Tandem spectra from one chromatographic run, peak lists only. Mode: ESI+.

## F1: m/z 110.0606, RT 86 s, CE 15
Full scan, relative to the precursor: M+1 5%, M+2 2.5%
M/Z	intensity
106.4039	100.0

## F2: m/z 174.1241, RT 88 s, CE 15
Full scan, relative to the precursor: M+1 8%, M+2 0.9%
M/Z	intensity
100.9200	26.9
102.0974	36.7
113.0206	36.7
113.9828	18.4
119.9322	37.9
120.1248	20.8
129.0596	19.6
130.0616	46.3
130.0657	22.5
132.0081	35.5
132.0451	45.3
133.1034	23.3
135.0695	17.1
137.8256	28.1
139.1087	29.4
146.0817	42.8
146.8883	33.1
146.9355	23.3
148.8337	44.1
170.0962	18.4
174.1210	71.3
174.1259	100.0

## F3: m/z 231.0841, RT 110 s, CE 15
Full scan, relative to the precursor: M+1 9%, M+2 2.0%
M/Z	intensity
110.0607	100.0
111.0640	6.2
152.0712	80.5
153.0742	6.6

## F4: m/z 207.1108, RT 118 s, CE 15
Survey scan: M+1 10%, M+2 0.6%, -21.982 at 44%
M/Z	intensity
104.0495	8.4
132.0452	100.0
133.0490	12.5
160.0397	37.6
161.0450	4.1
178.0512	6.0

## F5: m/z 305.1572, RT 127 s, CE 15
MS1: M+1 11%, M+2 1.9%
M/Z	intensity
115.0545	14.2
117.0704	14.4
125.0594	15.8
127.0798	15.1
137.0617	18.2
146.0620	15.8
147.0656	11.0
151.0758	11.0
156.0116	12.5
157.0992	13.2
158.0603	12.0
166.0844	13.2
170.0951	15.1
171.1115	12.0
200.0708	17.5
213.0978	14.9
240.0049	18.2
241.1262	12.5
244.0312	12.0
245.0271	11.0
246.1445	13.0
305.1577	100.0

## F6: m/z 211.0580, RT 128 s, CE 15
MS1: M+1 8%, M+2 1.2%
M/Z	intensity
112.9825	64.5
119.0873	73.4
123.0059	39.5
123.0253	36.8
123.0407	59.2
134.0599	48.7
136.0506	36.8
137.1077	67.1
137.1644	42.1
139.0418	48.7
140.0874	72.4
147.0143	73.7
153.0708	65.8
167.0748	60.5
169.0990	100.0
173.9971	64.5
175.1471	36.8
175.9943	38.2
182.1300	36.8
183.0958	48.7
194.1868	44.7
196.1738	75.0

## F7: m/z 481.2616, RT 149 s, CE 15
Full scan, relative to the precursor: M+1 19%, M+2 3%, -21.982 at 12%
M/Z	intensity
481.2613	100.0

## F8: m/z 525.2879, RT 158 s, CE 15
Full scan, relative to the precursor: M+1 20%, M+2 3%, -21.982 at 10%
M/Z	intensity
525.2879	100.0

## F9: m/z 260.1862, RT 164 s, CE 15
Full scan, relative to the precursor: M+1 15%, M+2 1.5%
M/Z	intensity
115.0533	51.0
116.0562	51.0
118.9183	45.5
118.9556	46.6
119.0728	55.2
120.0824	46.9
129.0698	51.0
140.1444	45.5
141.0667	55.1
160.0757	73.1
161.0614	60.7
169.0567	55.6
169.0653	100.0
178.0155	48.3
192.0784	53.8
198.0703	68.9
199.0759	64.8
203.1076	78.6
212.0494	59.3
215.0699	59.3
216.0756	68.9
228.0999	62.1

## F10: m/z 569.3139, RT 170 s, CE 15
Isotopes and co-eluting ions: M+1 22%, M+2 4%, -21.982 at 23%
M/Z	intensity
569.3135	100.0

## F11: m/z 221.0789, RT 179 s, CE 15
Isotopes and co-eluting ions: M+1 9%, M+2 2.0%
M/Z	intensity
103.0560	43.2
108.0818	75.0
109.0661	95.5
111.0143	70.3
115.0554	88.6
124.0286	59.1
128.0621	47.7
131.0524	54.2
131.0774	67.7
131.0849	81.7
133.9148	52.3
137.9837	52.3
138.0565	100.0
142.0760	50.0
148.9109	54.5
152.0748	95.0
159.0413	52.3
163.0721	70.5
164.9949	75.0
175.0968	47.7
189.0898	93.2
190.0662	63.6

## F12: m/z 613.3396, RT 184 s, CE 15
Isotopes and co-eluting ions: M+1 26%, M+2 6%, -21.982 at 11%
M/Z	intensity
613.3403	100.0

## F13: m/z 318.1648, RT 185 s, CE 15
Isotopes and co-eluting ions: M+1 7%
M/Z	intensity
107.0515	16.1
117.0565	26.0
145.1034	26.0
146.0623	15.5
158.0706	21.6
159.1189	15.5
166.0774	40.5
175.0942	34.4
179.0558	23.8
184.1026	19.4
188.1140	23.3
206.8830	16.1
211.9879	36.0
227.1285	28.8
229.0319	29.4
237.9863	18.8
239.0585	22.7
243.0864	17.2
255.0556	22.7
258.1568	100.0
276.0981	21.6
303.1086	17.7

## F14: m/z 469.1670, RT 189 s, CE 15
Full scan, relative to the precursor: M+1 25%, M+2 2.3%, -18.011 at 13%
M/Z	intensity
176.0248	10.6
179.0668	9.6
190.0853	10.6
231.1321	11.4
232.1375	12.3
261.1509	15.3
274.0963	12.5
275.1273	73.4
276.1286	20.8
277.1332	10.4
279.1559	10.4
292.2286	10.0
293.1354	100.0
294.1438	23.5
295.1569	16.1
295.1875	24.6
296.0493	9.8
297.1696	43.8
365.2197	20.0
411.0963	10.6
451.1604	20.3
469.1697	14.7

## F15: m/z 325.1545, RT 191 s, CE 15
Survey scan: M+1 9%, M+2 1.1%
M/Z	intensity
112.0899	36.6
120.0807	60.5
125.9711	45.1
128.0625	39.4
130.0618	64.8
135.0798	40.8
143.0886	47.9
147.0441	67.6
148.0762	36.6
150.0935	59.1
163.1136	45.1
182.0190	46.5
185.0261	39.4
187.0771	71.8
197.9995	47.9
200.1451	52.1
209.8738	100.0
221.0814	74.7
227.8817	42.3
247.9964	38.0
253.0891	47.9
253.1221	39.4

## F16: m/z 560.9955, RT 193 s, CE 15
M/Z	intensity
131.0619	51.3
148.0752	37.3
158.9123	38.8
162.1030	40.4
206.0933	45.1
213.0842	45.1
219.0475	37.3
263.0810	51.3
265.0718	59.0
293.0829	43.5
302.9564	51.3
307.1614	37.3
326.0114	42.0
340.0296	40.4
340.3401	43.5
349.2272	54.4
351.1986	43.5
368.1835	43.5
386.0529	59.0
387.0428	48.2
434.1797	100.0
534.1799	38.8

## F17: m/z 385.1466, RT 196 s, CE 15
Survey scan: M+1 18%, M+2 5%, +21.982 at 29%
M/Z	intensity
120.0805	58.2
131.0873	56.0
133.1042	35.8
145.0985	54.2
147.1179	52.3
152.0749	28.4
153.0664	29.3
163.0189	27.5
205.9410	30.3
209.1118	37.6
209.1177	38.9
211.0693	35.8
211.1287	100.0
214.0268	37.6
214.0959	32.1
215.0984	36.7
284.7010	32.1
289.1645	36.7
294.0548	28.4
302.0157	46.8
354.1239	28.4
369.0900	42.2

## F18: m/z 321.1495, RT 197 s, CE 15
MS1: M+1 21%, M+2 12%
M/Z	intensity
107.0350	28.7
107.0897	32.7
120.0833	20.5
130.0685	26.7
133.0293	28.7
146.0278	38.0
148.0776	24.0
149.0233	18.7
152.0955	18.0
156.0107	27.3
157.0772	21.9
157.1938	19.3
169.0184	18.0
174.1152	26.7
191.0347	18.7
207.0634	18.7
232.0993	17.3
254.0479	20.0
258.0426	27.3
258.1539	24.0
260.0336	23.3
321.1486	100.0

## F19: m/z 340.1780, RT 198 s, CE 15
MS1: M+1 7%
M/Z	intensity
104.1027	9.8
105.0709	9.0
107.9256	10.6
125.9279	9.4
146.8726	11.6
159.1741	7.6
166.0887	12.7
171.0601	8.2
179.0383	9.6
192.0663	8.0
195.0703	7.4
198.1366	9.8
209.0789	7.8
224.9767	7.2
256.1434	9.2
262.7996	7.4
293.2311	8.6
296.9946	12.0
303.0915	8.6
303.9558	14.3
331.1211	11.2
340.1790	100.0

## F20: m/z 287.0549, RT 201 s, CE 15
M/Z	intensity
107.0527	47.1
110.9891	34.5
115.0391	44.8
118.0657	49.2
127.0576	34.5
128.0616	67.8
128.9593	34.3
129.0718	57.5
141.0524	31.0
143.0475	35.6
157.1056	63.2
159.0526	35.6
159.0810	48.3
183.0692	33.3
189.0414	57.5
198.0224	81.6
207.0686	32.2
220.0598	44.8
228.0445	48.3
244.0299	33.3
258.8408	33.3
287.0544	100.0

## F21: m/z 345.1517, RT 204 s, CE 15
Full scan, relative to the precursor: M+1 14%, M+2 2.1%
M/Z	intensity
130.9090	2.6
131.0875	2.2
147.1131	2.0
152.0963	2.2
158.0042	2.1
172.9517	2.1
184.0016	3.6
194.0945	2.4
201.0370	2.5
201.1299	2.2
240.0676	2.1
243.0726	3.5
243.0808	2.1
259.1035	2.3
284.0729	3.0
285.1103	2.6
289.0747	3.0
305.1476	3.0
306.7952	2.3
318.6818	2.2
327.1202	2.2
345.1516	100.0

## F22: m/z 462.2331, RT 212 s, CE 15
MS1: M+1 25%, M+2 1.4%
M/Z	intensity
114.0701	25.4
140.0682	32.1
179.0870	31.4
185.0136	23.9
191.0700	42.6
208.9772	26.9
217.9769	27.6
218.0666	23.9
244.0594	21.7
255.0512	44.1
264.2290	23.2
275.0161	21.7
281.9897	29.1
286.0935	35.9
286.1964	100.0
286.2030	31.5
324.0451	25.4
345.1373	22.4
403.0725	26.1
443.1136	25.4
446.2316	41.8
462.2388	57.8

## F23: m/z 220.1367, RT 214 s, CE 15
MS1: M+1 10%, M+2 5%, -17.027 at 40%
M/Z	intensity
105.0731	52.4
107.0482	66.7
107.0866	40.2
109.0098	61.9
119.0856	40.5
130.0730	45.2
131.0499	54.4
131.0891	71.4
133.9064	97.6
135.0938	59.5
135.1294	52.4
136.9291	45.2
145.1007	100.0
147.0448	59.5
147.0767	57.1
150.0360	44.7
159.0824	78.6
159.1164	97.6
168.0813	66.7
177.0456	88.1
180.0888	39.6
194.0776	40.5

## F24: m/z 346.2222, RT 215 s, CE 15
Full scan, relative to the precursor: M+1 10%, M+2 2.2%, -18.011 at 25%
M/Z	intensity
123.0972	48.9
123.1204	76.1
124.1105	46.6
124.1234	45.5
136.0634	53.4
139.1109	75.0
173.1078	45.5
185.1178	92.0
186.9126	52.3
206.8548	48.9
210.9570	38.6
225.8314	100.0
229.1456	39.8
233.1285	38.6
246.8510	61.4
248.9984	42.0
274.9385	45.5
277.2986	47.7
284.8615	43.2
298.2394	38.6
316.7960	46.6
318.7101	39.8

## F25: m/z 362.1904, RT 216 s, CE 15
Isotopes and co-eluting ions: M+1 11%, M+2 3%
M/Z	intensity
111.0188	3.6
113.9954	4.7
115.0527	7.7
137.0977	5.7
143.0670	5.0
145.0618	4.0
147.1147	5.6
153.9863	5.1
167.0819	5.3
179.1196	3.9
182.0592	4.0
193.8063	4.5
206.1512	3.7
216.9838	3.9
244.9100	6.6
274.0383	8.6
278.1183	4.6
293.0735	3.7
293.1247	3.9
294.1578	5.3
322.1165	4.5
362.1909	100.0

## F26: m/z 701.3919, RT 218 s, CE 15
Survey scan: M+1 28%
M/Z	intensity
701.3911	100.0

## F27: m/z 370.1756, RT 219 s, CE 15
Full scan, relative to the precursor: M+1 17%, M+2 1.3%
M/Z	intensity
107.0843	55.0
115.0579	71.7
119.0850	48.3
128.0642	55.0
135.1185	70.0
144.1021	90.0
158.9288	48.3
163.0027	100.0
168.0516	55.0
170.0619	68.3
174.0240	98.3
188.0139	68.2
211.0258	63.3
217.8794	56.7
221.0859	51.7
223.9153	48.3
237.9125	88.3
240.0575	58.3
287.8997	55.0
291.0685	63.3
305.0694	48.3
350.1245	100.0

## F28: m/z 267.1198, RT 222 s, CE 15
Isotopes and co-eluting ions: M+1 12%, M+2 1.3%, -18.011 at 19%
M/Z	intensity
103.0557	8.9
115.0532	22.3
115.0567	15.3
119.0181	8.9
129.0715	6.7
132.0575	8.9
137.0088	6.7
142.0678	16.6
143.0756	11.0
156.8923	14.5
165.0571	9.4
168.0631	7.0
170.0596	100.0
171.0643	13.7
173.0955	10.2
181.0776	8.9
182.0503	12.9
186.8855	8.0
189.0181	7.0
194.9242	7.2
227.0099	11.3
242.1200	11.3

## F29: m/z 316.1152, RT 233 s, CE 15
M/Z	intensity
115.0542	50.0
119.0153	48.0
128.8935	52.0
131.0842	100.0
135.0838	67.7
138.8332	54.0
141.0692	62.0
145.8601	68.0
167.0694	74.0
169.0594	80.0
173.0253	68.0
173.1010	74.0
174.0812	70.0
175.0421	64.0
190.9865	54.0
208.0284	78.0
215.0771	56.0
229.0696	52.0
229.9600	66.0
232.1402	50.0
232.8677	58.0
316.1158	52.0

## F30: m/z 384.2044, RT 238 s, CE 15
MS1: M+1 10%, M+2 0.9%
M/Z	intensity
121.1399	4.5
135.0825	4.3
135.9989	5.9
157.0644	4.4
159.9171	5.5
165.0555	4.4
199.0960	4.6
222.2247	8.2
236.8586	4.9
250.8833	5.3
272.1060	5.0
281.1375	4.7
281.9716	4.5
311.9196	6.0
319.0145	4.5
320.8814	5.0
333.7820	5.0
340.0992	6.2
351.1280	5.2
353.2692	6.4
356.7821	5.9
384.2026	100.0

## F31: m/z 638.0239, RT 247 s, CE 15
M/Z	intensity
133.0621	32.9
141.1026	67.5
145.0607	62.1
159.1139	38.9
175.1205	39.2
183.1508	40.3
214.0811	28.4
214.0863	39.9
285.1559	40.9
313.1482	51.7
486.2999	56.9
487.2255	28.7
498.2773	46.9
498.2868	29.8
543.3214	100.0
544.3271	51.3
570.3517	38.0
584.6664	27.1
600.3114	28.0
613.3701	69.8
613.8719	49.6
632.3561	39.0

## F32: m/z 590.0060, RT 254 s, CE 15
M/Z	intensity
106.0489	58.6
115.0866	40.7
128.0905	41.4
159.1087	36.3
159.1137	56.5
175.1169	100.0
183.1461	41.4
207.0718	39.6
219.0389	50.5
243.1095	47.7
286.8097	53.2
291.1454	35.1
417.1410	36.0
455.2480	43.3
470.2047	55.9
486.2927	38.3
486.3047	69.5
527.9604	37.8
542.7971	36.9
543.3177	65.7
572.3166	49.5
584.3465	50.5

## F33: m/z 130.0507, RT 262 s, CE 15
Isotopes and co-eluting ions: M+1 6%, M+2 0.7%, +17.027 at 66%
M/Z	intensity
103.0547	100.0
128.0488	24.3

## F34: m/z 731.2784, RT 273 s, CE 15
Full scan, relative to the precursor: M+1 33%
M/Z	intensity
238.9854	63.0
239.0682	65.2
251.0055	100.0
281.0852	91.3
317.0397	71.7
350.0986	100.0
385.1088	58.7
385.1235	82.6
394.9876	97.8
429.0808	63.0
433.0057	65.2
475.0481	80.4
489.9580	76.1
496.1479	60.9
527.9791	65.2
542.3131	76.1
547.4047	73.9
561.0335	67.4
660.3290	60.9
660.4963	78.3
697.6354	91.3
731.2728	69.6

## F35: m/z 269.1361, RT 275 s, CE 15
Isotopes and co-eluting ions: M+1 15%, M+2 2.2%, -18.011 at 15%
M/Z	intensity
107.0487	56.1
128.0602	72.7
129.0639	47.0
130.0486	100.0
138.9692	43.9
140.9160	48.5
146.0692	45.5
148.9699	68.2
166.9336	47.0
171.0344	74.2
186.1526	84.9
188.8952	71.2
190.0610	54.5
194.8630	69.7
195.0887	53.0
201.1421	48.5
206.7584	74.2
206.7824	74.2
223.0979	45.5
249.9193	45.5
253.0376	59.1
256.7617	56.1

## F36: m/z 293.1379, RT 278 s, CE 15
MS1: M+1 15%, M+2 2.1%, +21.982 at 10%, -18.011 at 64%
M/Z	intensity
105.0706	52.9
120.0798	58.8
125.9859	45.1
141.0703	94.1
146.0078	49.0
148.9266	39.2
149.9074	47.1
153.0608	41.2
155.9875	39.2
161.0990	100.0
164.9414	41.2
175.0474	86.3
179.0405	39.2
184.0454	64.7
189.0277	52.9
189.9381	51.0
190.0768	47.1
197.0841	45.1
233.0844	74.5
235.0018	47.1
235.0872	62.7
263.1682	58.8

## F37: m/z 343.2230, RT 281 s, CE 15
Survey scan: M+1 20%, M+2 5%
M/Z	intensity
107.0888	9.9
112.0404	6.9
112.0877	5.9
112.1151	7.8
116.0110	8.1
117.0717	7.1
129.1474	6.5
140.1077	11.3
144.1023	16.0
160.0024	15.4
167.1071	6.1
181.8952	6.3
193.8939	6.5
200.1290	9.1
215.0128	7.9
223.0702	19.2
255.1183	6.1
266.1368	9.9
284.1538	8.7
311.0805	6.7
343.2194	100.0
343.2277	54.1

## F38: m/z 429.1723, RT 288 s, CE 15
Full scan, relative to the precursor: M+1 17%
M/Z	intensity
172.0790	5.6
174.0891	4.5
174.0953	5.7
180.1033	14.8
181.1046	6.0
218.0819	8.0
246.0758	4.4
253.1416	100.0
254.1433	17.0
255.0951	11.1
297.0980	6.8
304.0834	21.6
306.0974	22.0
378.4539	4.0
429.1767	12.1

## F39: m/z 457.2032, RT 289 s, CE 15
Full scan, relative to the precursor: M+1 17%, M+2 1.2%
M/Z	intensity
126.9498	6.1
154.9694	5.7
157.0072	7.4
188.9233	7.0
189.0452	7.6
190.0538	6.5
196.9857	14.8
236.9842	5.3
237.0969	5.1
253.8631	9.3
257.8234	5.3
279.3368	5.5
281.0564	7.6
281.1718	100.0
281.1783	26.8
282.1696	5.3
282.1795	37.6
283.1851	10.1
352.0344	7.6
390.0813	10.7
411.0948	5.9
451.9363	11.0

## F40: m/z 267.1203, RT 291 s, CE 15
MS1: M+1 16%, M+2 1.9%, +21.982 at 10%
M/Z	intensity
105.0719	44.8
112.0218	83.9
125.0600	37.1
132.9078	48.4
136.1652	48.4
139.8883	49.8
148.9209	85.5
150.9149	54.8
172.9793	38.7
179.0840	41.7
195.0918	38.7
199.8920	38.7
208.9721	67.7
210.0289	56.4
210.8827	62.9
211.1485	45.2
218.0302	100.0
223.9556	46.8
224.7605	50.0
231.1034	41.9
239.1069	41.9
239.7991	41.9

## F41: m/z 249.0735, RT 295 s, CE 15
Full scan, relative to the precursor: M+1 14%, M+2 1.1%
M/Z	intensity
105.8524	23.4
110.1432	29.2
120.0806	91.3
120.0854	21.5
128.0600	40.4
130.0678	34.5
132.9037	100.0
133.9115	32.2
143.0847	38.6
145.0646	24.0
149.9093	55.0
150.9147	49.4
157.1044	20.5
161.0579	49.7
161.0637	22.2
167.9154	22.5
172.0824	22.8
190.0149	23.4
192.9321	25.1
203.1039	25.6
203.1082	87.4
214.0858	24.6

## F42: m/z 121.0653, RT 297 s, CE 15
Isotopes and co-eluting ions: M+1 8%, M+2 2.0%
M/Z	intensity
107.0628	100.0

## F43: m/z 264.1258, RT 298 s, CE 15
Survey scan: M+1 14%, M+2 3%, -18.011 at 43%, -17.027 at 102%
M/Z	intensity
107.0504	100.0
114.1264	73.9
115.1111	75.9
132.9053	93.5
133.9104	78.6
133.9147	79.9
139.8857	69.3
149.0934	56.5
156.8936	54.3
159.9300	58.7
167.9169	93.5
172.1145	58.7
174.9050	76.1
175.0750	87.0
177.8958	58.7
179.0881	54.3
179.1093	67.4
179.1450	80.4
191.0736	76.1
201.1003	85.5
218.1195	74.8
229.0854	71.7

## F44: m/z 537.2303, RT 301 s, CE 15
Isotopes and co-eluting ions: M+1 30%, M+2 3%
M/Z	intensity
172.0848	4.2
298.1085	5.8
303.1498	4.6
314.1107	7.2
321.9196	4.4
327.2003	10.9
343.1889	21.9
344.1916	11.5
361.1986	100.0
362.2028	10.9
363.1985	4.4
364.0807	4.1
471.1716	4.7
473.2901	4.3
496.6649	4.3

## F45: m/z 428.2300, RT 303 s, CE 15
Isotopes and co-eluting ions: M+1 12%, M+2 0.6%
M/Z	intensity
117.0584	1.6
140.9662	1.8
209.0716	1.6
221.0855	1.4
222.1428	2.0
223.0312	1.4
233.0625	1.8
241.0393	1.9
262.1072	1.8
266.1258	1.6
291.7325	2.3
304.0809	4.3
305.0922	3.6
307.0999	1.8
310.0885	1.9
341.0336	1.6
350.7052	1.6
360.1591	1.7
391.1311	1.6
391.1469	1.5
418.9904	2.0
428.2289	100.0

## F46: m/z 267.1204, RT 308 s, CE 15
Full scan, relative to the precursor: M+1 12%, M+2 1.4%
M/Z	intensity
128.0648	50.0
132.9070	100.0
135.9135	80.0
141.0685	48.3
143.1895	55.0
149.8630	55.0
152.9980	50.0
159.1177	98.3
160.0624	65.0
165.0706	81.7
180.9197	90.0
182.9509	58.3
184.0196	60.0
186.0253	48.3
187.1069	58.3
188.9298	56.7
209.0105	51.7
211.0675	53.3
211.1200	48.3
213.8950	50.0
222.0746	60.0
245.1433	73.3

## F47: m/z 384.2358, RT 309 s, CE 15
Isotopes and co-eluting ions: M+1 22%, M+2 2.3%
M/Z	intensity
105.0697	45.7
120.0234	48.0
133.1017	78.0
169.0280	67.9
171.8598	46.0
175.1489	88.0
190.1626	64.0
193.1257	66.0
196.0872	62.0
211.1295	56.0
212.8733	56.0
233.8579	72.0
266.1081	82.0
268.1746	48.0
277.8941	96.0
286.9770	48.0
289.8387	62.0
295.7886	72.0
298.8262	82.0
309.2108	68.0
317.8510	52.0
372.6918	100.0

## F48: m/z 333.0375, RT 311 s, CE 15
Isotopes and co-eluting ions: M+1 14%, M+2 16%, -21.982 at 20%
M/Z	intensity
124.0527	66.2
136.0366	71.6
156.0434	41.9
162.8363	41.9
164.9001	37.8
171.0480	50.0
182.1564	35.1
190.8261	35.1
199.9817	98.6
223.9556	44.6
228.9768	44.6
231.1088	60.8
234.2057	37.8
235.7897	39.2
251.0955	43.2
267.9617	100.0
290.9603	45.9
292.0007	59.5
297.1811	55.4
298.9701	63.5
329.0515	35.1
329.9207	52.7

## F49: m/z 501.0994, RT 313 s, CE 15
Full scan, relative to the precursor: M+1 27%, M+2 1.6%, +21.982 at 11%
M/Z	intensity
105.0697	43.8
129.0999	45.2
137.0962	82.2
139.0217	41.1
140.9999	41.0
141.0042	40.3
164.0846	57.5
164.1480	39.7
184.0730	42.5
216.0130	41.1
246.2438	49.3
261.1332	38.4
279.1241	56.2
290.0708	100.0
309.1998	60.3
324.1288	52.1
325.1516	42.5
326.0770	53.4
327.0843	58.3
328.9893	42.5
456.7486	52.1
480.3740	45.2

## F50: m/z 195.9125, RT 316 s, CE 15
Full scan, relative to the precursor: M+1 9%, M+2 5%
M/Z	intensity
102.9680	72.5
113.9666	33.3
117.0726	63.8
121.0657	40.6
121.9633	37.7
133.0973	27.5
135.0831	56.5
137.1183	40.6
138.9515	34.8
142.0731	40.6
148.8499	43.4
150.0441	39.1
158.8736	62.3
159.7980	37.7
165.0708	27.5
168.9272	62.3
175.2255	34.8
177.1707	34.8
177.9411	68.1
178.0590	40.3
178.0773	27.5
185.0915	100.0

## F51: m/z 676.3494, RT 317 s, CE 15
M/Z	intensity
211.1423	57.1
217.1280	65.1
221.1022	42.8
228.1712	49.2
298.1199	42.8
303.0894	65.1
360.2727	42.8
402.7815	41.3
427.6747	44.4
448.7612	41.3
472.1969	74.6
485.8261	44.4
487.8911	41.3
490.3914	50.8
497.8349	46.0
508.3004	46.0
512.6948	81.0
555.3284	100.0
586.1302	44.4
620.1438	41.3
625.5215	47.6
637.7674	69.8

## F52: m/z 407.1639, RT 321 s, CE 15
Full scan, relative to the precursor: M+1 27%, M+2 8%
M/Z	intensity
115.0556	10.4
118.0407	11.0
144.0578	19.0
159.0426	18.0
161.0585	15.6
163.0232	16.5
172.0537	21.9
173.1317	8.0
175.0679	8.0
191.0161	24.0
193.0336	15.4
199.0379	8.0
203.0207	10.4
217.0360	11.3
217.1646	8.2
233.0267	100.0
233.1059	10.6
235.1333	16.7
235.2979	8.7
274.1462	15.8
274.8385	9.7
276.1497	8.4

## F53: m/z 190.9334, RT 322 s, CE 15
M/Z	intensity
119.0851	90.9
130.9111	40.9
135.1134	43.2
136.9879	61.4
139.0417	67.7
146.0952	100.0
151.0561	34.1
158.0235	88.6
173.1369	77.3

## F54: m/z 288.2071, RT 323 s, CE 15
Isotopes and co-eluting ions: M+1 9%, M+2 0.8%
M/Z	intensity
115.0573	12.3
119.0858	12.3
129.0808	17.3
130.0756	12.8
144.0786	27.2
144.1021	62.4
145.1042	39.9
146.1696	14.0
149.9778	15.6
166.9117	13.2
187.8641	17.7
202.1395	12.8
210.0894	14.0
218.0511	13.2
227.1288	12.8
228.1302	100.0
229.1317	32.5
240.1897	32.5
242.0302	12.3
269.3265	13.2
284.0082	18.1
288.2057	64.3

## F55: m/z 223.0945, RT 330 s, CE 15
M/Z	intensity
110.0584	51.0
114.9494	77.2
122.9759	48.6
128.0617	45.7
131.0874	62.9
132.9068	97.1
133.0324	80.0
134.0943	54.3
135.1187	42.9
137.1331	68.5
142.8180	68.5
142.9465	60.0
149.9037	57.1
163.1154	88.6
165.0431	85.7
166.0801	65.7
172.0751	54.3
179.0876	42.9
183.1189	48.6
192.8665	42.9
202.0349	48.6
208.1361	100.0

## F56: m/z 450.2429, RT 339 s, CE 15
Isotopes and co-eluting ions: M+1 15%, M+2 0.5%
M/Z	intensity
147.1561	1.5
157.0804	1.6
166.9685	2.1
179.0373	1.5
187.1996	1.4
194.2212	2.2
205.0501	1.4
211.0438	1.9
222.1540	1.4
271.1791	1.8
276.1658	2.2
277.1342	1.5
305.3376	2.4
314.9699	1.9
320.8074	2.1
342.2668	2.0
350.3058	1.7
358.7992	2.5
361.4212	2.8
372.2118	2.0
384.3148	1.8
450.2416	100.0

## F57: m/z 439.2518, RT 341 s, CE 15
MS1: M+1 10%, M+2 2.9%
M/Z	intensity
119.0874	29.5
133.9826	31.9
134.0573	21.1
135.0805	24.7
147.1178	21.1
153.0029	31.8
154.0080	22.3
190.0653	23.5
193.0324	21.0
195.0029	20.5
195.9948	27.7
197.9947	21.1
204.0581	19.3
209.0293	24.1
240.0847	21.7
265.1773	100.0
267.0953	24.1
267.1145	21.1
267.1507	80.7
308.0276	27.1
320.1854	19.9
387.0377	30.7

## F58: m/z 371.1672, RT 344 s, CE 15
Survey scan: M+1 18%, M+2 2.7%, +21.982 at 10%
M/Z	intensity
101.1001	41.6
107.0504	37.6
133.1003	40.6
135.1154	100.0
151.0432	50.5
153.8741	46.5
165.1306	37.6
166.1313	65.3
174.0530	46.5
175.1094	52.5
177.1692	69.3
179.0888	37.6
195.1374	49.4
203.1129	44.6
217.0314	59.4
245.0166	51.5
265.1406	38.5
296.8664	44.6
297.0798	44.6
330.8774	60.4
335.8319	39.6
371.1628	61.1

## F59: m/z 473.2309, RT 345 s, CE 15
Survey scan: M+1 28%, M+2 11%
M/Z	intensity
147.0819	6.2
153.0693	10.1
181.0665	17.7
182.0682	9.1
199.0228	5.7
213.0890	44.6
213.0956	17.0
214.0947	15.6
235.0731	18.2
251.1270	9.0
261.0580	30.3
297.1102	100.0
297.1705	6.8
298.1132	22.0
298.1373	14.4
298.1459	22.3
299.1242	7.3
299.1767	5.7
397.6570	9.4
423.6916	19.0
434.7754	5.7
473.2305	15.4

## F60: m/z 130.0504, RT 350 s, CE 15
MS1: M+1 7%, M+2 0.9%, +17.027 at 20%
M/Z	intensity
115.9621	100.0

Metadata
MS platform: Waters SYNAPT G2-S
